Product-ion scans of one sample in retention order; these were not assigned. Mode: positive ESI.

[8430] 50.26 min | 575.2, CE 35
202.4 73 / 211.0 78 / 215.3 83 / 261.2 73 / 287.0 220 / 302.2 316 / 332.3 123 / 339.5 122 /
363.2 69 / 378.3 90 / 410.3 171 / 412.1 103 / 439.4 190 / 468.3 161 / 480.3 143 / 488.2 133 /
514.2 69 / 521.4 160 / 538.1 208 / 539.5 111 / 556.3 999 / 557.2 531

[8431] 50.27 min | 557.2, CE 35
170.9 67 / 185.0 140 / 233.3 111 / 276.9 82 / 286.4 169 / 288.1 96 / 306.9 85 / 358.7 92 /
388.9 98 / 393.0 149 / 394.1 230 / 394.8 112 / 435.1 196 / 437.3 95 / 496.7 292 / 512.3 79 /
513.4 202 / 520.1 138 / 521.1 153 / 538.2 999 / 539.1 559 / 541.4 100

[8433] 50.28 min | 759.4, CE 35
277.2 147 / 304.2 205 / 306.0 131 / 308.2 304 / 391.5 184 / 420.3 316 / 422.4 424 / 438.9 124 /
440.5 552 / 469.2 218 / 478.2 402 / 535.3 138 / 537.3 385 / 553.7 178 / 597.1 365 / 613.3 543 /
652.1 316 / 655.1 232 / 699.4 329 / 700.4 121 / 715.2 999 / 741.1 138

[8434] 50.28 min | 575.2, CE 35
182.9 138 / 237.2 294 / 242.1 134 / 270.3 134 / 326.3 134 / 335.7 137 / 354.6 261 / 392.3 197 /
412.3 999 / 425.8 156 / 451.4 168 / 458.2 213 / 467.4 138 / 478.4 450 / 521.4 211 / 530.5 284 /
535.7 142 / 539.5 330 / 547.4 231 / 555.7 301 / 556.4 659 / 557.4 801

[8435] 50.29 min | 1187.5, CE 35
866.7 155 / 881.3 230 / 1007.2 279 / 1008.0 136 / 1008.6 440 / 1020.5 306 / 1025.1 471 / 1026.4 577 /
1027.6 152 / 1078.3 123 / 1161.9 999

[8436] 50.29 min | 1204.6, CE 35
1042.7 999

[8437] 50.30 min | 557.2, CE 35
260.8 292 / 287.9 256 / 309.2 227 / 341.1 530 / 366.3 296 / 377.2 296 / 392.6 227 / 393.3 319 /
394.4 488 / 395.5 339 / 399.3 310 / 410.7 630 / 425.4 449 / 432.3 259 / 439.1 292 / 452.3 211 /
464.1 397 / 477.0 241 / 510.6 440 / 520.5 585 / 538.4 773 / 539.2 999

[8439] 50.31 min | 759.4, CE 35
236.1 113 / 286.9 139 / 306.2 382 / 307.3 192 / 331.2 125 / 392.0 234 / 423.1 138 / 438.3 147 /
445.1 217 / 449.1 205 / 459.3 171 / 468.2 404 / 469.4 289 / 493.3 180 / 540.6 222 / 613.4 229 /
652.5 142 / 699.2 270 / 715.5 999 / 716.5 363 / 741.3 280 / 742.1 117

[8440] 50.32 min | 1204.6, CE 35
753.4 540 / 975.8 999 / 1139.7 448 / 1185.6 629

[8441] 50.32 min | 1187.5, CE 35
643.0 158 / 723.6 339 / 798.7 313 / 858.0 371 / 989.5 137 / 1008.3 818 / 1009.4 999 / 1129.5 586 /
1157.7 479 / 1170.3 572 / 1171.7 211

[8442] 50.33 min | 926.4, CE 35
331.2 999 / 488.6 497 / 926.6 508

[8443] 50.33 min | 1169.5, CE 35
399.1 147 / 581.3 165 / 735.4 627 / 787.0 139 / 792.3 293 / 821.5 191 / 878.4 340 / 890.0 138 /
1009.3 194 / 1127.5 999

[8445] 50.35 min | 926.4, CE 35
355.2 999 / 695.1 676 / 926.3 630

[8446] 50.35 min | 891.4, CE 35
399.3 331 / 579.6 221 / 632.4 228 / 729.4 175 / 739.3 429 / 752.5 336 / 761.1 214 / 846.7 152 /
847.6 358 / 859.2 179 / 873.3 999 / 873.9 59 / 891.3 144

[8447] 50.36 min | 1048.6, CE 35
304.2 83 / 306.2 629 / 434.2 30 / 452.3 110 / 576.6 19 / 594.5 122 / 596.2 29 / 614.4 31 /
740.5 42 / 742.5 27 / 756.5 69 / 760.4 78 / 834.4 12 / 884.4 24 / 900.2 11 / 902.4 999 /
948.8 14 / 980.5 32 / 994.5 10 / 1004.5 15 / 1030.5 88

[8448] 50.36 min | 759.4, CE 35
438.6 289 / 440.3 427 / 469.4 230 / 484.9 367 / 505.3 391 / 507.1 242 / 551.4 208 / 553.3 312 /
561.5 250 / 596.6 412 / 597.4 455 / 613.1 437 / 700.3 206 / 715.3 999 / 716.4 322 / 721.3 746 /
727.5 313 / 736.7 377 / 740.7 410 / 741.4 392 / 742.8 286 / 746.8 327

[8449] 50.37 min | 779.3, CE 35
298.1 150 / 333.3 178 / 379.3 268 / 436.4 235 / 466.9 158 / 488.4 467 / 525.5 199 / 573.2 190 /
581.4 300 / 599.2 753 / 611.8 213 / 613.2 376 / 617.2 999 / 619.5 177 / 632.2 220 / 656.3 208 /
697.1 255 / 701.3 145 / 747.4 439 / 760.3 386 / 761.3 774 / 762.4 205

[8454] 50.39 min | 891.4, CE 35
539.5 284 / 627.7 242 / 678.5 563 / 729.7 423 / 745.4 999 / 849.2 222 / 873.6 180

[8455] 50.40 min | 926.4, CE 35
734.4 418 / 773.0 999 / 781.4 216 / 862.3 336 / 908.8 380

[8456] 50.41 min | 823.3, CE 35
475.4 131 / 597.3 225 / 611.4 342 / 618.2 131 / 629.3 172 / 634.3 496 / 661.5 999 / 745.5 117 /
755.3 131 / 772.9 676 / 776.3 587 / 787.3 481 / 791.1 225 / 795.9 416 / 805.3 400

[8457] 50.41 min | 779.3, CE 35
308.9 252 / 335.0 173 / 428.3 213 / 437.4 407 / 467.1 197 / 477.2 210 / 488.2 205 / 540.1 213 /
552.3 230 / 566.3 142 / 579.0 162 / 580.8 313 / 599.1 573 / 599.7 256 / 607.1 258 / 613.0 593 /
616.4 494 / 617.3 999 / 650.4 276 / 720.3 319 / 760.6 689 / 761.5 696

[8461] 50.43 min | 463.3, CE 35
157.1 140 / 159.1 93 / 187.1 114 / 189.1 141 / 199.1 135 / 205.0 136 / 223.3 86 / 227.1 414 /
255.2 649 / 265.2 313 / 273.2 127 / 279.2 83 / 281.3 90 / 283.2 999 / 299.2 76 / 301.2 779 /
327.3 124 / 373.2 78 / 379.1 90 / 391.3 72 / 409.2 76 / 445.2 647

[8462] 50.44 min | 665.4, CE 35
237.1 145 / 291.1 407 / 315.1 133 / 355.1 225 / 366.9 129 / 381.3 268 / 417.5 142 / 424.1 397 /
466.0 128 / 468.3 165 / 483.2 183 / 496.5 142 / 503.1 617 / 575.5 207 / 576.3 168 / 582.3 180 /
616.7 189 / 629.4 206 / 632.3 244 / 647.3 999 / 648.7 264 / 650.0 128

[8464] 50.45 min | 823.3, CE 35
401.0 124 / 477.2 161 / 526.4 131 / 611.2 239 / 619.4 551 / 623.3 339 / 628.5 170 / 643.4 999 /
669.2 87 / 755.5 109 / 773.1 109 / 777.7 607 / 791.4 426 / 804.5 87

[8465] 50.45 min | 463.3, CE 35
135.1 151 / 145.0 98 / 189.0 175 / 199.1 112 / 227.2 231 / 228.2 223 / 231.1 97 / 255.2 361 /
256.2 498 / 258.9 195 / 265.3 149 / 266.2 133 / 274.2 111 / 283.2 784 / 284.2 841 / 300.5 125 /
301.2 672 / 302.3 785 / 382.4 113 / 428.2 127 / 445.2 352 / 446.2 999

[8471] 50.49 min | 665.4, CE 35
237.0 132 / 300.1 138 / 351.3 170 / 389.1 257 / 417.1 394 / 447.0 221 / 462.2 132 / 485.2 111 /
503.2 399 / 529.3 150 / 543.2 176 / 558.0 128 / 579.5 264 / 584.1 316 / 591.7 171 / 597.7 172 /
605.3 195 / 611.2 242 / 629.4 144 / 637.2 121 / 647.3 999 / 648.1 149

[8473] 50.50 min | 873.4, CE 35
246.1 118 / 277.1 95 / 306.2 133 / 330.4 207 / 346.3 312 / 348.3 279 / 391.9 678 / 392.9 560 /
406.9 237 / 466.6 252 / 469.2 118 / 554.4 532 / 709.6 252 / 711.1 195 / 724.9 73 / 786.4 185 /
787.3 95 / 812.4 148 / 828.5 525 / 829.5 840 / 854.7 999

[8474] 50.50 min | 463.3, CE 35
135.1 377 / 189.2 273 / 227.1 203 / 228.1 260 / 237.1 195 / 249.1 229 / 255.2 392 / 256.2 631 /
259.0 279 / 266.2 229 / 267.1 193 / 283.3 631 / 284.2 999 / 294.9 185 / 301.1 749 / 302.2 930 /
364.9 198 / 383.0 554 / 401.2 286 / 428.3 174 / 445.3 567 / 446.4 979

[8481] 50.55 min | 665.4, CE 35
197.0 222 / 237.1 229 / 338.0 178 / 375.4 169 / 383.4 233 / 387.0 359 / 407.1 249 / 417.4 423 /
466.8 696 / 494.3 338 / 504.5 224 / 508.4 211 / 517.5 180 / 519.4 237 / 536.4 178 / 576.6 918 /
583.6 173 / 602.1 176 / 629.0 658 / 637.6 474 / 647.1 999 / 649.8 199

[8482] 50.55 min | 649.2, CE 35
195.2 112 / 229.0 60 / 301.0 103 / 323.3 60 / 324.6 112 / 341.2 138 / 347.2 999 / 365.2 128 /
450.5 86 / 468.4 134 / 470.5 78 / 471.1 68 / 485.5 109 / 486.3 533 / 487.3 388 / 526.4 80 /
568.0 176 / 571.3 90 / 591.8 61 / 605.1 106 / 630.9 304 / 631.7 105

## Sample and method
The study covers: Daucus carota, Capsicum annuum, Malus pumila, Brassica oleracea var. italica
Acquired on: LTQ-FT (Thermo Fisher Scientific)
Run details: organism: Capsicum annuum; isolate: KDRI2022_SE62_KP009; tissue: fruit
Study: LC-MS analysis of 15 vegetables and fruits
